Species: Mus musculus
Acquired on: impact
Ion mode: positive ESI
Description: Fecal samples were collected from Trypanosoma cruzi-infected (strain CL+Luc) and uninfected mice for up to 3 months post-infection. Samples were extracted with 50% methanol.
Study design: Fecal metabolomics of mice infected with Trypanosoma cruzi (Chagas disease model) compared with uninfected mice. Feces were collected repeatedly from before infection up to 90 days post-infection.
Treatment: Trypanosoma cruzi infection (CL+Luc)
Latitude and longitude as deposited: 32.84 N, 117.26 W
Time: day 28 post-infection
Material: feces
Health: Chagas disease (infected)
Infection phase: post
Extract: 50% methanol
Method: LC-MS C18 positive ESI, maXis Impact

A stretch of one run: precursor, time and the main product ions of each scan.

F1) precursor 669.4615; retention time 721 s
Mz = { 667.192, 667.448, 226.955, 666.942, 533.346, 438.287, 548.357, 504.331, 117.096, 175.136, 424.272, 563.371, 453.291, 482.315, 562.367, 569.380, 667.692, 158.968, 388.244, 496.330, 395.251, 526.349, 417.264, 489.324, 157.127, 490.311, 477.299, 511.340, 555.366, 525.356, 461.286, 497.318, 405.247 };
rel_int = { 100, 84, 68, 66, 52, 45, 43, 42, 42, 41, 39, 39, 39, 36, 36, 36, 36, 36, 35, 35, 35, 33, 32, 31, 31, 31, 30, 29, 29, 29, 28, 28, 28 };

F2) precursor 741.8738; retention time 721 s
Mz = { 467.311, 438.289, 409.268, 496.330, 737.500, 525.351, 447.294, 679.458, 380.247, 389.251, 505.335, 554.374, 467.812, 621.417, 496.831, 117.096, 175.137, 563.374, 438.791, 740.244, 583.393, 525.852, 554.873, 157.108, 738.507, 186.128, 351.226, 409.771, 313.200, 233.176, 380.750, 371.242, 583.895, 612.413, 739.995, 99.085 };
rel_int = { 100, 98, 93, 93, 85, 81, 76, 73, 67, 65, 62, 58, 58, 55, 52, 51, 50, 46, 45, 43, 41, 40, 40, 34, 34, 32, 32, 32, 29, 29, 29, 28, 28, 26, 26, 25 };

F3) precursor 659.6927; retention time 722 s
Mz = { 659.693, 656.186, 656.438, 656.689, 656.941, 475.308, 439.282, 424.273, 645.433, 533.354, 417.268, 591.383, 526.342, 226.957, 446.289, 388.246, 497.324, 482.816, 381.234, 644.929, 482.311, 410.269, 477.302, 511.839, 405.247, 505.333, 623.393, 504.327, 613.413, 525.355, 584.378, 431.277, 540.354, 569.879, 453.293, 233.178 };
rel_int = { 100, 23, 17, 17, 7, 5, 5, 5, 5, 5, 5, 4, 4, 4, 4, 4, 4, 4, 3, 3, 3, 3, 3, 3, 3, 3, 3, 3, 3, 3, 3, 3, 3, 3, 3, 3 };

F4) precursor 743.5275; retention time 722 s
Mz = { 467.310, 496.331, 438.290, 737.502, 409.269, 679.460, 447.294, 525.351, 505.335, 117.096, 621.417, 389.252, 563.376, 496.835, 380.249, 467.812, 438.790, 554.372, 740.499, 175.138, 583.396, 738.507, 409.770, 525.851, 186.128, 554.876, 740.244, 351.227, 233.178, 99.086, 157.108, 612.414, 157.127, 371.240, 380.750, 622.419 };
rel_int = { 100, 100, 99, 90, 87, 79, 78, 70, 69, 65, 63, 56, 54, 52, 49, 49, 47, 47, 46, 45, 41, 38, 36, 33, 33, 32, 30, 30, 28, 28, 27, 26, 25, 25, 24, 23 };

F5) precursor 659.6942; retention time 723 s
Mz = { 659.693, 656.187, 656.438, 656.935, 533.346, 656.693, 417.266, 562.370, 391.235, 526.343, 540.359, 569.378, 439.282, 584.383, 402.256, 449.279, 598.900, 540.861, 496.832, 133.092, 468.300, 117.095, 175.136, 642.430, 405.243, 482.317, 511.343, 511.836, 655.944, 388.244, 446.287, 504.333, 482.812, 644.936, 351.222, 410.258 };
rel_int = { 100, 14, 12, 6, 6, 5, 5, 5, 4, 4, 4, 4, 4, 4, 4, 4, 4, 4, 4, 4, 4, 4, 4, 4, 3, 3, 3, 3, 3, 3, 3, 3, 3, 3, 3, 3 };

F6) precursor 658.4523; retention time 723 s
Mz = { 656.192, 655.934, 656.691, 656.440, 656.945, 475.311, 453.290, 655.431, 395.253, 533.352, 410.256, 439.282, 388.246, 438.289, 226.954, 424.278, 511.337, 417.263, 512.333, 504.328, 505.330, 555.366, 446.283, 468.300, 381.240, 482.312, 409.264, 216.925, 540.355, 446.786, 569.383, 497.327, 447.286, 352.221, 453.798, 477.307 };
rel_int = { 100, 92, 78, 71, 29, 27, 24, 24, 24, 24, 21, 21, 20, 20, 20, 19, 19, 19, 18, 17, 16, 16, 16, 16, 16, 16, 16, 16, 16, 15, 15, 15, 15, 14, 14, 14 };

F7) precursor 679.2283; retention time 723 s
Mz = { 677.407, 659.695, 496.331, 117.096, 438.292, 659.938, 659.445, 409.266, 554.370, 467.307, 447.293, 505.335, 540.358, 660.193, 482.318, 621.405, 496.833, 525.356, 115.080, 175.136, 469.288, 475.306, 351.228, 467.813, 511.338, 583.397, 525.850, 431.276, 233.180, 563.373, 518.343 };
rel_int = { 100, 73, 73, 64, 61, 60, 58, 57, 57, 54, 40, 39, 37, 35, 33, 32, 32, 31, 30, 30, 30, 30, 30, 30, 29, 29, 28, 27, 27, 27, 27 };

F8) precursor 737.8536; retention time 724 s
Mz = { 438.291, 447.295, 496.332, 409.270, 467.312, 563.378, 117.096, 505.336, 389.253, 175.138, 679.462, 621.420, 525.353, 380.251, 233.179, 554.378, 583.395, 186.128, 157.127, 496.833, 467.812, 157.110, 215.150, 99.086, 313.202, 87.050, 438.792, 554.876, 622.424, 448.295, 409.772, 612.414, 331.210, 525.859, 115.081, 351.231 };
rel_int = { 100, 92, 83, 77, 73, 67, 66, 66, 64, 62, 60, 54, 49, 48, 42, 34, 33, 33, 33, 29, 28, 27, 27, 26, 26, 24, 23, 23, 21, 21, 21, 21, 21, 21, 20, 20 };

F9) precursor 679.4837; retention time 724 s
Mz = { 677.417, 659.695, 659.945, 496.329, 467.311, 659.443, 554.372, 438.292, 660.190, 380.248, 583.399, 525.350, 447.295, 117.096, 233.179, 409.270, 467.815, 563.368, 527.341, 99.087, 496.836, 621.420, 525.852, 576.391, 533.353, 133.090, 547.366, 446.283, 489.319, 438.792, 505.338 };
rel_int = { 100, 84, 68, 67, 64, 64, 52, 52, 49, 46, 40, 39, 38, 38, 38, 38, 37, 36, 36, 35, 35, 34, 33, 33, 32, 30, 30, 30, 30, 30, 29 };

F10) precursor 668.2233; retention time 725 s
Mz = { 389.252, 496.331, 554.372, 158.969, 226.956, 438.286, 447.294, 133.090, 402.261, 613.416, 490.313, 584.387, 417.266, 115.081, 548.366, 431.282, 424.272, 460.301, 419.265, 563.370, 605.407, 526.345, 577.377, 576.382, 497.324, 117.096, 175.138, 380.252, 468.302, 540.355, 569.378, 519.346 };
rel_int = { 100, 96, 92, 92, 91, 91, 85, 83, 81, 78, 77, 76, 74, 74, 74, 74, 71, 70, 69, 69, 67, 66, 65, 62, 61, 61, 60, 60, 60, 60, 60, 59 };

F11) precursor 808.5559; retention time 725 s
Mz = { 808.555, 759.856, 760.191, 759.517, 117.096, 475.315, 533.354, 417.268, 175.137, 467.312, 496.336, 525.353, 760.526, 591.394, 409.273, 504.331, 753.498, 438.290, 99.085, 157.126, 505.340, 446.289, 744.842, 745.186, 525.853, 504.833, 795.542, 620.416, 620.915, 554.375, 679.463, 233.176, 467.814, 563.379, 737.509, 511.340 };
rel_int = { 100, 7, 6, 5, 5, 5, 5, 4, 4, 4, 4, 4, 4, 4, 3, 3, 3, 3, 3, 3, 3, 3, 3, 3, 3, 3, 3, 3, 3, 3, 3, 2, 2, 2, 2, 2 };

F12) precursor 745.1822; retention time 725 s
Mz = { 745.182, 467.312, 438.291, 496.333, 737.504, 409.270, 525.354, 447.295, 679.460, 389.253, 505.336, 380.249, 621.419, 554.373, 467.813, 563.377, 117.096, 438.793, 525.854, 496.835, 583.395, 409.772, 175.138, 554.875, 186.129, 738.506, 351.229, 680.467, 612.416, 233.179, 157.109, 313.202, 371.244, 583.896, 380.751, 99.086 };
rel_int = { 100, 8, 8, 7, 7, 6, 6, 6, 6, 5, 5, 5, 4, 4, 4, 4, 4, 4, 3, 3, 3, 3, 3, 3, 3, 2, 2, 2, 2, 2, 2, 2, 2, 2, 2, 2 };
